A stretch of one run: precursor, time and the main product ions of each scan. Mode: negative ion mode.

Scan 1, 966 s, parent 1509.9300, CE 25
{"mass": [75.3954, 89.2655, 107.4674, 131.5503, 132.7767, 179.9929, 188.4978, 202.9101, 218.9639, 313.1790, 453.7041], "ab": [95, 73, 94, 78, 90, 100, 84, 90, 81, 88, 83]}

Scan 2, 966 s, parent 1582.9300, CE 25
{"mass": [113.6788, 151.4931, 152.9960, 170.1045, 207.2715, 279.2335, 281.2506, 301.9029, 306.5103, 526.0319, 1446.9501], "ab": [39, 32, 37, 42, 35, 100, 82, 68, 34, 37, 98]}

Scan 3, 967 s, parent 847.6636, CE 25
{"mass": [174.9657, 219.0666, 222.9899, 421.4178, 604.4986, 847.6644], "ab": [17, 30, 17, 17, 17, 100]}

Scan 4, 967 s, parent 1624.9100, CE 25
{"mass": [262.8023, 438.5036, 456.4635, 795.5667, 1432.3308], "ab": [78, 100, 79, 87, 82]}

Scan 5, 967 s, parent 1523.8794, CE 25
{"mass": [123.5358, 185.5512, 218.3327, 221.5358, 222.0645, 249.6914, 379.7248, 419.4015, 426.3367, 478.7738, 1055.6079], "ab": [86, 87, 97, 72, 95, 77, 100, 86, 91, 94, 95]}

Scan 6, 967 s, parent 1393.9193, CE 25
{"mass": [152.9954, 253.2175, 255.2332, 279.2342, 281.2494, 389.2122, 801.4142, 829.4409, 1310.8373, 1393.9081], "ab": [27, 100, 7, 8, 23, 28, 19, 18, 7, 42]}

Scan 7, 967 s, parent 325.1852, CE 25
{"mass": [77.0180, 146.9621, 189.0076, 260.7441, 325.1848], "ab": [2, 2, 7, 2, 100]}

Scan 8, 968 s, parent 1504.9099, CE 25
{"mass": [91.5436, 100.9373, 144.0981, 152.9951, 161.8648, 162.6051, 230.5169, 253.2183, 262.7752, 279.2339, 281.2499, 282.1769, 405.8176, 1446.9460], "ab": [43, 43, 49, 53, 47, 45, 42, 91, 45, 100, 60, 46, 50, 71]}

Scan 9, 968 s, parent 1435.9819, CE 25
{"mass": [78.9581, 106.0443, 152.9957, 230.2358, 253.2183, 254.9706, 267.2316, 279.2341, 281.2491, 381.0235, 389.2113, 403.2267, 417.2406], "ab": [49, 10, 64, 10, 100, 11, 50, 48, 53, 10, 38, 23, 16]}

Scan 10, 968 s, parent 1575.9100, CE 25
{"mass": [77.5246, 191.0574, 202.9704, 301.9543, 308.9963, 324.4791, 436.9928, 736.3214, 1078.5902, 1144.0187, 1564.3350], "ab": [44, 48, 41, 100, 40, 55, 51, 53, 52, 49, 47]}

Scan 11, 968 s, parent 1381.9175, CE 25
{"mass": [152.9949, 165.0267, 217.7951, 253.2183, 281.2518, 758.5173, 776.0558, 1381.9237], "ab": [47, 28, 37, 73, 31, 33, 36, 100]}

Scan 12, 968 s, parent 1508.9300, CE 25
{"mass": [77.8244, 91.1899, 103.9188, 111.2641, 112.3372, 187.6546, 301.9478, 306.3136, 344.9467, 436.9976, 1125.6536], "ab": [29, 29, 26, 28, 25, 31, 100, 31, 41, 67, 31]}

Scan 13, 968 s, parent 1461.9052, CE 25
{"mass": [78.9583, 100.1053, 152.9954, 153.0078, 215.9492, 253.2182, 267.2341, 279.2322, 281.2494, 292.1619, 1344.5836, 1393.9099], "ab": [24, 17, 64, 17, 26, 100, 23, 88, 74, 19, 20, 29]}

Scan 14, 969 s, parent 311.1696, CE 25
{"mass": [146.9608, 174.9559, 223.0400, 241.0510, 267.0306, 311.1693], "ab": [10, 100, 6, 4, 6, 49]}

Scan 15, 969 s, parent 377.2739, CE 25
{"mass": [79.9735, 102.0189, 104.9533, 161.1677, 168.9074], "ab": [52, 58, 100, 58, 61]}

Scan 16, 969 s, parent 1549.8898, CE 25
{"mass": [103.0521, 106.4899, 116.6173, 173.7382, 436.9940, 615.0012, 881.7975, 1442.2599], "ab": [92, 83, 81, 81, 100, 91, 100, 100]}

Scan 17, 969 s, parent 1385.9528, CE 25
{"mass": [78.9581, 152.9954, 253.2180, 267.2339, 281.2496, 389.2112, 403.2272, 407.2214, 417.2424, 421.2383, 643.4377, 657.4531, 671.4695, 685.4854, 1385.9523], "ab": [31, 50, 100, 40, 31, 36, 12, 13, 7, 4, 7, 15, 16, 7, 16]}

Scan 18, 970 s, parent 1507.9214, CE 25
{"mass": [145.5688, 183.0165, 215.2882, 279.2345, 288.9192, 344.9484, 418.9843, 436.9981, 648.4999, 915.4051], "ab": [62, 55, 62, 59, 96, 100, 84, 91, 67, 63]}

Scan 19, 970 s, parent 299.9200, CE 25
{"mass": [112.9849, 169.1713, 183.9131, 187.9411, 215.1477, 215.1687, 231.9323, 272.3368], "ab": [53, 18, 29, 100, 23, 36, 52, 19]}

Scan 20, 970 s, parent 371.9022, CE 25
{"mass": [113.3394, 169.1957, 199.4990, 212.5519, 235.9264, 303.9290], "ab": [46, 46, 46, 51, 100, 51]}

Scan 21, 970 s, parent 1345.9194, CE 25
{"mass": [78.9582, 152.9953, 179.8995, 194.8485, 227.2014, 253.2184, 255.2331, 281.2493, 389.2126, 1280.3954], "ab": [30, 43, 14, 13, 31, 100, 16, 23, 37, 15]}

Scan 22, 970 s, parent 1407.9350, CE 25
{"mass": [78.9582, 152.9954, 215.8624, 253.2178, 267.2340, 281.2497, 389.2101, 403.2288, 417.2448, 801.4127, 815.4327, 829.4404, 843.4620, 1377.0483, 1407.9410], "ab": [8, 32, 4, 100, 37, 37, 17, 9, 5, 9, 15, 14, 8, 4, 44]}

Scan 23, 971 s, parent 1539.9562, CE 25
{"mass": [80.4599, 106.1170, 116.1011, 119.4428, 152.9951, 159.0957, 175.4507, 175.7033, 205.0097, 216.0380, 217.4934, 279.2335, 281.2491, 296.6145, 311.2014, 371.2287, 415.2346, 935.4277, 1471.9647], "ab": [16, 15, 15, 17, 26, 16, 15, 15, 15, 25, 14, 100, 47, 16, 18, 15, 20, 19, 52]}

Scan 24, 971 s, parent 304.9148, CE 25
{"mass": [146.9608, 174.9559, 304.9144], "ab": [16, 100, 4]}

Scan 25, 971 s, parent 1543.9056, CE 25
{"mass": [83.2005, 89.2356, 127.6272, 203.2521, 217.1612, 234.0939, 247.6043, 253.2197, 293.7929, 310.8647, 385.1982, 438.4645, 1407.9026, 1514.8617], "ab": [64, 53, 55, 70, 68, 56, 60, 100, 58, 64, 64, 52, 90, 64]}

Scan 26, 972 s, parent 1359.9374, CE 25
{"mass": [78.9582, 96.9686, 152.9954, 227.2010, 241.2171, 253.2179, 253.2473, 255.2336, 267.2339, 281.2500, 363.1973, 377.2107, 389.2116, 403.2255, 407.2202, 417.2408, 631.4366, 643.4329, 645.4539, 657.4473, 671.4695, 1359.9509], "ab": [36, 6, 59, 20, 21, 100, 6, 19, 29, 37, 9, 6, 31, 10, 14, 6, 12, 6, 8, 6, 9, 20]}

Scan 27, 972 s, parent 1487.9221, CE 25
{"mass": [78.9581, 141.9773, 152.9955, 253.2176, 279.2341, 281.2521, 293.7014, 308.7356, 365.4097, 1273.3573, 1418.6682, 1419.9310], "ab": [29, 19, 33, 100, 90, 44, 19, 21, 20, 24, 27, 50]}

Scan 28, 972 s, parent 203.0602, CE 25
{"mass": [114.9379, 118.9655, 156.9990, 158.9969, 160.8924, 161.0128, 203.0599], "ab": [15, 7, 5, 5, 9, 100, 25]}

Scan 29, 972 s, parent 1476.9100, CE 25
{"mass": [78.9583, 84.8948, 152.9955, 247.0159, 253.2185, 254.2227, 267.2360, 279.2345, 280.2357, 281.2513, 282.2538, 288.0950, 305.2503, 334.6673, 389.2131, 415.2252, 601.5739, 729.2556, 879.1852, 1125.7205, 1408.9403], "ab": [44, 13, 100, 13, 90, 29, 27, 61, 31, 64, 38, 15, 20, 17, 18, 17, 13, 14, 16, 16, 57]}

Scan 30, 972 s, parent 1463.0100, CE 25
{"mass": [78.9579, 132.8388, 152.9951, 214.8644, 253.2175, 267.2327, 279.2349, 281.2494, 282.2526, 415.2231, 1052.8163], "ab": [67, 23, 100, 52, 81, 51, 85, 64, 26, 41, 31]}

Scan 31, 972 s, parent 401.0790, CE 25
{"mass": [112.9851, 313.1006, 331.1109, 357.0896], "ab": [68, 51, 100, 71]}

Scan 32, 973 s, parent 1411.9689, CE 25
{"mass": [78.9582, 96.9688, 152.9955, 253.2180, 267.2338, 279.2338, 281.2495, 389.2117, 403.2255, 407.2210, 415.2270, 417.2433, 421.2366, 433.2376, 657.4501, 669.4531, 671.4689, 683.4692, 685.4854, 697.4865, 1411.9598], "ab": [55, 8, 92, 100, 72, 100, 55, 33, 20, 14, 36, 12, 7, 16, 17, 11, 11, 12, 10, 15, 23]}

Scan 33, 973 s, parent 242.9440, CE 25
{"mass": [146.9607, 174.9559], "ab": [26, 100]}

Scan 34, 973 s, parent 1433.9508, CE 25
{"mass": [78.9583, 152.9955, 253.2180, 254.9450, 267.2346, 279.2335, 281.2496, 301.9001, 389.2121, 403.2281, 415.2293, 422.4731, 841.4477, 855.4660, 1433.9604], "ab": [15, 53, 87, 12, 77, 100, 60, 26, 18, 15, 18, 9, 15, 15, 77]}

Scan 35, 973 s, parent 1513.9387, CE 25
{"mass": [75.1083, 100.0773, 106.2376, 118.0047, 152.9952, 215.0797, 224.0048, 253.2186, 271.6459, 279.2349, 281.2504, 710.9114, 848.7916, 979.8054, 1445.9479], "ab": [23, 29, 25, 29, 35, 56, 25, 100, 29, 94, 59, 30, 26, 33, 96]}

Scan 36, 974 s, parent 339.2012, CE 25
{"mass": [79.0866, 95.0613, 203.9353, 237.0265, 259.8770, 339.2010], "ab": [3, 3, 3, 3, 3, 100]}

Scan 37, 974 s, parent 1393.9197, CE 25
{"mass": [114.0064, 152.9952, 165.8778, 253.2177, 281.2498, 389.2098, 779.4109, 801.3982, 1393.9176], "ab": [15, 18, 15, 100, 18, 19, 15, 15, 33]}

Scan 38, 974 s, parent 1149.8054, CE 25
{"mass": [98.0351, 103.8897, 112.9849, 113.8738, 131.0229, 180.9725, 342.7143, 635.8018, 771.5363, 835.7059, 843.4047, 1146.8679], "ab": [8, 8, 100, 7, 8, 10, 8, 8, 7, 8, 7, 8]}

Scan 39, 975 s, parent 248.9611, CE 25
{"mass": [112.9849], "ab": [100]}

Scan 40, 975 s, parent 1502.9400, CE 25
{"mass": [75.9767, 78.9582, 82.1105, 93.7453, 101.4011, 140.4907, 140.9855, 152.9957, 215.7427, 253.2187, 267.2336, 279.2347, 280.2391, 281.2502, 628.7029, 651.8738, 693.9325, 775.1036, 786.1799, 994.5908, 1434.9452], "ab": [18, 29, 19, 19, 18, 16, 19, 33, 33, 72, 30, 65, 24, 65, 20, 20, 18, 18, 17, 22, 100]}

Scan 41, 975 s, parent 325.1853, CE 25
{"mass": [77.9939, 104.9530, 107.9196, 109.0107, 146.9607, 189.0077, 301.9488, 325.1852], "ab": [2, 2, 2, 2, 2, 12, 4, 100]}

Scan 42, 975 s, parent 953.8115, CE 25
{"mass": [78.9582, 168.0428, 283.2652, 669.5369, 953.8087], "ab": [21, 50, 86, 100, 81]}

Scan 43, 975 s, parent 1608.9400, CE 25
{"mass": [113.1297, 181.5321, 214.1465, 217.7885, 415.4331, 589.6429, 615.5687, 1312.3612], "ab": [62, 69, 77, 100, 77, 74, 76, 80]}

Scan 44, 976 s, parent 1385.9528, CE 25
{"mass": [78.9581, 96.9686, 152.9955, 241.2180, 253.2180, 267.2337, 279.2340, 281.2495, 389.2115, 403.2281, 407.2218, 415.2268, 417.2422, 643.4387, 657.4536, 671.4656, 685.4823, 1385.9589], "ab": [38, 5, 61, 6, 100, 44, 14, 37, 34, 12, 14, 4, 9, 8, 15, 14, 6, 15]}

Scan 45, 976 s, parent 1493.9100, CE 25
{"mass": [94.9195, 205.8748, 215.0934, 639.6205, 1106.9944], "ab": [53, 56, 100, 55, 55]}

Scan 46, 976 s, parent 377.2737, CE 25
{"mass": [78.0642, 78.2940, 90.6440, 104.9531, 122.7067, 162.2410, 215.4131, 310.4944, 311.2038], "ab": [48, 43, 42, 100, 43, 44, 49, 40, 55]}

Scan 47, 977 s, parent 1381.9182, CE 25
{"mass": [214.1491, 231.2210, 253.2182, 281.2479, 389.2109, 506.2236, 1381.9102], "ab": [100, 42, 42, 42, 54, 52, 60]}

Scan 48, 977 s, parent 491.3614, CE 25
{"mass": [81.8603, 93.8460, 124.5813, 210.6920, 217.7853, 217.8092], "ab": [76, 79, 82, 88, 91, 100]}

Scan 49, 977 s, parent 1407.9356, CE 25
{"mass": [78.9583, 79.0106, 93.0181, 152.9955, 217.0912, 253.2180, 267.2338, 279.2352, 281.2493, 389.2112, 403.2278, 815.4282, 829.4421, 1407.9399], "ab": [11, 8, 8, 35, 9, 100, 49, 13, 52, 23, 15, 16, 15, 82]}

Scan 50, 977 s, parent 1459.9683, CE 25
{"mass": [88.9217, 152.9952, 253.2170, 267.2341, 279.2340, 281.2492, 310.8661, 415.2274, 460.8156, 841.4517, 1329.0082, 1373.6050, 1459.9557], "ab": [10, 25, 21, 31, 100, 34, 10, 21, 10, 15, 12, 11, 38]}

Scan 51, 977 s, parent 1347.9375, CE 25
{"mass": [78.9581, 87.8962, 152.9949, 174.9559, 225.9797, 227.2028, 245.9637, 253.2186, 255.2336, 281.2488, 301.8987, 363.1949, 381.2104, 389.2115, 391.2255, 617.4227, 645.4471, 664.0154, 762.7515, 1347.9301], "ab": [79, 14, 100, 24, 17, 89, 15, 92, 84, 60, 28, 42, 26, 23, 38, 24, 22, 15, 18, 37]}

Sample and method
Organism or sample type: Homo sapiens
Instrument: ABI Sciex 6600 TripleTOF
Study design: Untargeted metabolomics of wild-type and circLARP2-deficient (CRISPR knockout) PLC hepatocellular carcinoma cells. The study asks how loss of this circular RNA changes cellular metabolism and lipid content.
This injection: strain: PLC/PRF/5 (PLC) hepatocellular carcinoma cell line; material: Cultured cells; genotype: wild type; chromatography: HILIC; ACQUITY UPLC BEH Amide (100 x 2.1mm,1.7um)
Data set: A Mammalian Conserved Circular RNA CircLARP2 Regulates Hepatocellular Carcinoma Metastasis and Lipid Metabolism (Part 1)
